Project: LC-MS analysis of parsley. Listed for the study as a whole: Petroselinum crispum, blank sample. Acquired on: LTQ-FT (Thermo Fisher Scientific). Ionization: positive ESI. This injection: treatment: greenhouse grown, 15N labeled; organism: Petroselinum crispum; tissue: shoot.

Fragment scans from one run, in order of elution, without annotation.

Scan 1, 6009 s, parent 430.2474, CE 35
strong (>30%): 234.197 311.375 387.337 413.341
medium (5-30%): 134.993 150.184 158.141 176.806 179.180 189.151 263.268 317.177 324.018 324.819 341.096 343.165 360.686 362.282 372.132 389.201 394.474 416.424

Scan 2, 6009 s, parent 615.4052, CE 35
strong (>30%): 557.473 597.393
medium (5-30%): 247.095 261.122 364.315 429.393
weak (<5%): 209.204 221.121 223.237 259.237 275.082 287.208 299.132 311.367 345.173 363.241 377.321 389.423 445.186 539.355 541.362 555.605

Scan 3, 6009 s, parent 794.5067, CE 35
strong (>30%): 579.365 597.451 683.408 763.168 777.657
medium (5-30%): 275.116 301.248 385.124 431.314 465.275 501.511 523.603 545.731 575.555 598.196 613.309 627.454 665.265 691.549 715.602 750.489 776.587

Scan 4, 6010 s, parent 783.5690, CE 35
strong (>30%): 503.309 521.369 593.276 620.402 765.542
medium (5-30%): 328.985 426.722 520.343 533.654 537.454 595.294 601.744 619.573 639.488 648.815 653.515 670.003 683.013 695.724 747.455 750.370 764.680

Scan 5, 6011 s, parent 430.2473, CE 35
strong (>30%): 233.213 234.090 322.962 324.054 413.401
medium (5-30%): 158.195 168.909 178.867 189.081 225.091 263.169 270.939 301.085 311.144 341.990 342.948 361.040 369.171 375.291 381.371 386.201 389.017

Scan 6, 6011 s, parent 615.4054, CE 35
strong (>30%): 557.377 597.383
medium (5-30%): 221.109 247.046 261.235 351.267 377.439 389.298 429.326 447.492 539.521
weak (<5%): 273.160 299.252 311.242 353.242 364.204 371.408 390.291 391.371 513.361 555.457 573.336

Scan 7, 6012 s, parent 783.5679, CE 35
strong (>30%): 503.404 521.447 764.346 765.465
medium (5-30%): 350.000 353.305 375.373 409.484 447.401 449.361 580.315 594.836 599.397 603.355 617.899 620.456 621.564 718.712 725.786 729.277 737.051 747.496

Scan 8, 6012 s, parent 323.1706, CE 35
strong (>30%): 233.098
medium (5-30%): 305.291
weak (<5%): 121.074 161.052 173.022 174.818 179.125 191.058 203.202 251.173 263.178 265.217 267.124 277.135 279.018 287.358 295.182 308.297 309.321 315.219

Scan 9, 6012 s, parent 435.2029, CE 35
strong (>30%): 416.452
medium (5-30%): 171.993 197.100 243.086 264.124 271.233 273.325 276.334 281.218 285.336 345.130 347.312 359.228 363.423 371.284 375.392 376.879 378.388 398.449 399.263 418.788 419.922

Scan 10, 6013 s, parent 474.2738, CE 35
strong (>30%): 277.086 366.784
medium (5-30%): 438.212 438.935 456.136 456.795
weak (<5%): 148.929 163.051 177.055 189.092 194.971 253.083 265.921 286.060 294.080 309.102 360.834 425.239 431.739 455.499

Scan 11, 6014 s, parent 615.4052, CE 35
strong (>30%): 557.372 597.412
medium (5-30%): 221.102 261.240 273.169 287.162 311.253 363.401 389.258 429.349 445.396 447.356 555.359
weak (<5%): 247.199 299.309 349.365 364.232 395.219 491.538 497.303 511.246 513.446

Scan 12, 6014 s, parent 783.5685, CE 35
strong (>30%): 503.405 521.346 621.467 765.472
medium (5-30%): 302.087 310.348 321.128 353.033 403.223 453.182 519.387 562.795 583.660 591.728 593.446 599.373 620.477 719.199 724.701 746.850 751.345 766.310

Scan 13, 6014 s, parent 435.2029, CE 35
strong (>30%): 325.091 345.143 377.262 398.433 416.417 417.275
medium (5-30%): 185.200 213.046 227.232 269.138 290.360 292.365 301.224 309.055 320.819 325.869 351.338 361.183 391.370 399.413 401.365 418.171

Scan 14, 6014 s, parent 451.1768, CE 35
strong (>30%): 391.305 405.078 432.434 433.393
medium (5-30%): 161.019 254.225 269.044 281.199 283.134 284.285 285.211 328.365 345.307 349.155 363.320 367.327 377.226 383.080 402.295 407.319 419.207 421.333

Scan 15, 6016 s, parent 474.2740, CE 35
strong (>30%): 277.055 366.715 456.539
medium (5-30%): 149.068 190.951 342.062 359.834 366.047 373.694 375.091 400.260 416.468 428.816 431.318 438.769 442.960 455.755
weak (<5%): 215.241 235.054 265.920 312.213 345.763

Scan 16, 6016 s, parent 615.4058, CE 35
strong (>30%): 558.474 598.389
medium (5-30%): 285.154 337.301 363.219 366.336 388.474 404.294 425.273 430.283 445.510 446.543 448.244 539.452 540.323 542.566 556.372 557.456
weak (<5%): 182.143 350.424 352.105 389.954

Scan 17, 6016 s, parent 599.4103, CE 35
strong (>30%): 541.331 581.443
medium (5-30%): 209.180 283.239 285.142 287.245 319.120 339.322 357.338 364.341 379.332 405.365 417.368 431.316 451.083 459.299 483.344 499.156 525.227 539.087 557.468 563.737

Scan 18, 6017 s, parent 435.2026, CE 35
strong (>30%): 398.674 416.299 417.471
medium (5-30%): 146.904 167.088 257.322 273.169 291.232 304.060 327.393 330.265 338.907 345.280 347.152 348.119 351.173 360.293 377.227 388.458 389.248 392.383 399.392

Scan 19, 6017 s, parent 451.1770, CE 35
strong (>30%): 391.172 393.214 432.453 433.388
medium (5-30%): 177.076 191.088 205.069 205.908 289.217 296.872 338.740 349.346 359.167 362.704 365.116 373.216 392.196 405.279 414.472 415.510 418.941 436.270

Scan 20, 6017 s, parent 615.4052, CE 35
strong (>30%): 558.567 598.520
medium (5-30%): 180.918 237.253 275.962 277.333 286.315 297.154 339.204 376.140 389.228 430.503 497.363 542.305 556.540 557.662 580.425 599.411
weak (<5%): 302.294 305.260 440.366 588.637

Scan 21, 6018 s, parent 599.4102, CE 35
strong (>30%): 431.422 525.208 541.482 581.353
medium (5-30%): 209.144 221.107 223.036 297.133 329.192 378.424 413.389 419.499 445.307 447.400 473.472 505.713 507.098 539.430 543.374 557.399 563.492 571.148

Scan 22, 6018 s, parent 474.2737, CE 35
strong (>30%): 277.074 366.833 438.672 456.309
medium (5-30%): 202.142 221.040 222.081 264.937 278.336 312.388 323.158 326.268 366.148 374.178 385.229 389.658 397.026 418.386 424.840 429.089 433.284 457.115

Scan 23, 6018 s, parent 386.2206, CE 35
strong (>30%): 368.255 371.048
medium (5-30%): 236.159 259.284 278.315 286.954 288.358 309.306 344.334 356.398 372.163
weak (<5%): 164.799 212.211 327.300

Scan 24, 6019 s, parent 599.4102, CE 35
strong (>30%): 382.328 542.433 582.488
medium (5-30%): 217.975 248.287 263.265 287.108 292.179 379.847 385.363 400.472 410.213 411.131 450.337 458.209 479.300 501.732 554.347 558.216 564.057 572.099 584.031

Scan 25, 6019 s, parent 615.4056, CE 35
strong (>30%): 430.329 558.478 598.451
medium (5-30%): 179.107 234.173 262.213 290.359 322.339 366.405 376.897 425.320 453.312 454.366 460.677 498.316 504.367 522.648 528.220 556.281 557.144 588.571 597.340

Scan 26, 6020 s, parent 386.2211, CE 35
strong (>30%): 314.341 340.375
medium (5-30%): 367.166 368.405 371.154
weak (<5%): 148.095 176.124 200.957 209.120 218.229 235.211 243.274 244.078 261.983 262.967 265.986 268.320 284.838 327.287 356.292 357.439 382.111

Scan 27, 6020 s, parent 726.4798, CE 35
strong (>30%): 529.412 561.428 562.545 673.249
medium (5-30%): 691.339 709.356
weak (<5%): 289.084 335.328 421.235 455.331 469.172 497.720 511.304 541.574 547.576 637.532 647.421 666.288 673.947 695.474 707.465 708.369

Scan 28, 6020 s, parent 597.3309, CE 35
strong (>30%): 541.470 581.499
medium (5-30%): 262.882 275.270 286.094 293.270 304.853 319.229 327.115 355.107 417.385 419.456 427.014 429.654 431.246 441.365 467.186 511.326 525.458 539.337 553.583 555.469

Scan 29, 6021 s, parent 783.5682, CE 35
strong (>30%): 503.449 504.480 521.333 522.403 724.313 726.491 765.849 766.646
medium (5-30%): 230.905 443.262 447.121 507.444 528.401 538.205 555.219 594.430 610.665 618.293 634.234 639.203 694.418 740.766

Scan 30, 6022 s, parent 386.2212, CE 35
strong (>30%): 368.203
medium (5-30%): 137.066 189.156 225.849 256.237 276.301 285.024 288.187 296.266 315.269 323.001 324.254 336.837 339.285 345.299 358.791 371.241 372.124
weak (<5%): 134.139 270.972 307.124 310.872

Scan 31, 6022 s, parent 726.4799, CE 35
strong (>30%): 529.468 673.438
medium (5-30%): 335.362 511.555 561.501 562.527 691.383 707.889
weak (<5%): 395.392 419.476 437.298 444.203 455.551 526.132 542.341 547.568 612.841 625.711 665.469 690.680 697.834 708.719

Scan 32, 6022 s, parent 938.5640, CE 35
strong (>30%): 417.506 434.436 557.858 613.924 776.326 879.537 885.503
medium (5-30%): 415.150 418.402 431.336 476.985 488.446 685.746 825.259 850.616 903.366

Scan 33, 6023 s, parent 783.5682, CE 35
strong (>30%): 470.263 485.411 489.281 503.454 504.591 521.449 522.252 597.146 664.638 675.191 710.368 766.687
medium (5-30%): 269.001 337.158 405.192 554.167 583.265 594.028 670.569 717.310 748.089 765.690

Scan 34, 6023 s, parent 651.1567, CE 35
strong (>30%): 271.033 519.100
medium (5-30%): 433.081 565.105
weak (<5%): 313.214 403.195 453.021 475.220 501.136 632.568 633.558

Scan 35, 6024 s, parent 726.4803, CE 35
strong (>30%): 529.378
medium (5-30%): 511.386 561.422 562.350 673.467 691.389
weak (<5%): 269.191 335.288 413.298 419.506 437.109 443.391 461.407 547.348 609.647 613.493 655.305 672.818 690.749 695.484 707.709 708.537

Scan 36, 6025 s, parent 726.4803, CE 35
strong (>30%): 493.338 530.432 537.440 562.328 569.237 576.236 653.313 669.554 681.717 695.144 708.642 709.309
medium (5-30%): 317.169 359.400 472.101 499.328 521.146 535.329 547.505 563.039 611.600 677.450

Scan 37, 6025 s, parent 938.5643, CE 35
strong (>30%): 417.126 430.762 435.494 446.786 612.353 660.264 880.726 894.475 903.547 910.948 920.625
medium (5-30%): 417.996 423.265 432.985 615.295 670.083 721.320 879.292

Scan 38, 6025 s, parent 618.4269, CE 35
strong (>30%): 352.291 559.829 600.543 603.344
medium (5-30%): 277.106 295.348 327.121 336.130 354.315 389.377 392.751 398.142 420.741 444.957 523.583 526.537 538.386 541.182 558.601 560.575 572.416 585.573

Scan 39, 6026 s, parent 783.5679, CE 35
strong (>30%): 282.815 447.011 503.529 504.398 507.326 521.544 650.437 738.447 752.498 766.117
medium (5-30%): 372.438 396.372 401.366 492.418 595.677 596.351 620.592 666.158 683.666 696.557 753.489 767.644

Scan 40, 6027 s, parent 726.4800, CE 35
strong (>30%): 563.779 683.372 695.252 709.462
medium (5-30%): 324.935 419.311 427.370 437.244 479.352 505.479 530.558 545.433 561.521 562.616 575.329 593.384 597.739 607.710 639.329 665.402 667.478 710.394

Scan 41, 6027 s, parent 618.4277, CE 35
strong (>30%): 207.133 352.334 530.468 544.399 560.486 582.560 600.287
medium (5-30%): 190.214 249.119 286.103 312.234 366.303 378.267 415.478 427.426 433.463 446.438 490.859 504.659 556.186 556.921 558.517

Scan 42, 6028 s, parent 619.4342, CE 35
strong (>30%): 559.273 561.517 601.435
medium (5-30%): 173.126 191.222 284.716 337.155 347.053 352.334 391.320 399.162 451.832 455.070 473.264 475.232 489.421 493.203 531.371 545.356 557.400 573.139 575.541

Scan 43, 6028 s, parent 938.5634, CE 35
strong (>30%): 416.744 431.084 435.244 475.561 659.836 725.589 809.603 879.297 903.745 904.382
medium (5-30%): 533.201 686.315 700.817 823.463 849.863 879.967 886.545

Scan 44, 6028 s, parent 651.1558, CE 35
strong (>30%): 271.058 519.170
medium (5-30%): 433.085 475.225 565.147 632.635
weak (<5%): 323.166 403.275 452.679 501.158 592.110 607.009 614.680

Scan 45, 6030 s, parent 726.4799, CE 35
strong (>30%): 557.187 561.317 562.498 563.386 653.078 683.168 693.433 709.168
medium (5-30%): 423.243 433.115 499.756 535.141 536.636 541.445 586.384 591.490 611.503 639.625 667.265 674.460 681.354 695.552

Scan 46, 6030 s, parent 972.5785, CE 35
strong (>30%): 281.228 411.297 412.884 456.451 560.488 615.296 693.052 810.405 880.966 912.812 914.721 926.530 955.005
medium (5-30%): 349.077 683.871 809.624

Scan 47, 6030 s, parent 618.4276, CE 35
strong (>30%): 600.428
medium (5-30%): 229.203 258.957 267.069 275.265 324.112 336.262 374.205 414.404 447.268 450.228 459.484 468.233 472.445 502.099 523.772 526.368 532.518 556.182 560.399 564.398 587.517

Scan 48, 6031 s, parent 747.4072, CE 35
strong (>30%): 469.255 535.270 729.081
medium (5-30%): 264.973 341.397 353.410 407.296 447.501 547.239 559.411 575.127 595.207 601.348 604.388 686.885 687.582 688.523 701.331 714.955 730.096
weak (<5%): 397.163 689.521

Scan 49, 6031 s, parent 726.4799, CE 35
strong (>30%): 279.215 668.445 709.395 710.304
medium (5-30%): 374.412 395.436 468.651 479.877 481.016 506.799 545.530 558.204 564.440 568.357 628.687 640.708 665.942 670.254 684.669 696.217 701.399 713.173

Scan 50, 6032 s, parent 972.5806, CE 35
strong (>30%): 367.249 483.018 715.386 803.040 910.177 954.546
medium (5-30%): 563.391 793.684 913.869

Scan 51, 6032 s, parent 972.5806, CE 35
strong (>30%): 278.875 289.070 323.145 324.089 331.254 335.048 367.225 410.901 455.106 498.951 695.513 735.827 797.055 885.663 913.649 955.764
medium (5-30%): 348.914 368.190 542.991 675.188 681.435 759.548

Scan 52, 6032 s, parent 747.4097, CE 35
strong (>30%): 469.278 535.251 728.786 729.562
medium (5-30%): 309.161 321.184 381.320 449.318 491.380 497.391 503.213 547.316 550.076 554.772 600.794 604.597 615.469 659.620 672.480 687.688 689.410 703.390

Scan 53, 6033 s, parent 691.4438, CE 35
strong (>30%): 335.307 527.441 529.589 547.600 631.207 647.283 673.628
medium (5-30%): 267.228 327.292 337.274 369.303 371.352 387.368 389.292 411.260 519.622 523.620 559.290 603.706 654.505 655.262 672.964

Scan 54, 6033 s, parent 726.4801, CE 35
strong (>30%): 710.580
medium (5-30%): 285.211 409.141 451.191 466.211 515.332 531.714 552.955 556.281 563.538 597.511 610.677 643.615 644.525 655.973 667.593 669.554 670.690 684.485 696.275 700.201 711.391

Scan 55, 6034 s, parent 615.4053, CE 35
strong (>30%): 557.340 597.511
medium (5-30%): 225.127 249.165 261.197 273.260 308.937 379.377 429.291 447.369 539.429 555.269 596.858
weak (<5%): 221.179 277.056 338.966 349.343 364.338 365.387 369.287 383.361 389.166

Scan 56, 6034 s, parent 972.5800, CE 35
strong (>30%): 309.063 323.018 366.734 381.334 411.214 429.140 574.701 587.195 693.215 703.616 711.895 779.484 802.606 809.830 854.137 855.839 871.773 910.610 911.517 944.137 953.501
medium (5-30%): 656.006

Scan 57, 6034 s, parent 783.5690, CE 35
strong (>30%): 503.491 747.114 764.974
medium (5-30%): 311.002 405.206 421.476 447.257 474.824 479.427 501.221 521.284 529.222 532.633 601.492 619.498 693.652 722.535 723.913 737.261 749.580 751.512 765.701

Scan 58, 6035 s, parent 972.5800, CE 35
strong (>30%): 280.121 309.121 355.385 368.062 393.700 394.480 429.154 464.973 481.700 499.210 561.183 586.605 669.204 687.193 699.442 729.690 759.345 809.450 829.488 831.899 881.522 919.711

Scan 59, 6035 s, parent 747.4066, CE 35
strong (>30%): 469.292 535.243 728.684 729.413
medium (5-30%): 251.241 293.180 440.773 459.245 500.409 508.135 515.448 529.356 547.045 588.930 604.654 632.845 657.202 669.453 671.711 685.256 689.612 703.285

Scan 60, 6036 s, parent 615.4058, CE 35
strong (>30%): 557.365 597.404
medium (5-30%): 221.120 363.292 377.338 429.410 539.513 555.474
weak (<5%): 222.987 261.265 273.243 275.054 285.066 289.214 298.077 299.229 337.296 364.180 389.230 445.542 497.331 598.311
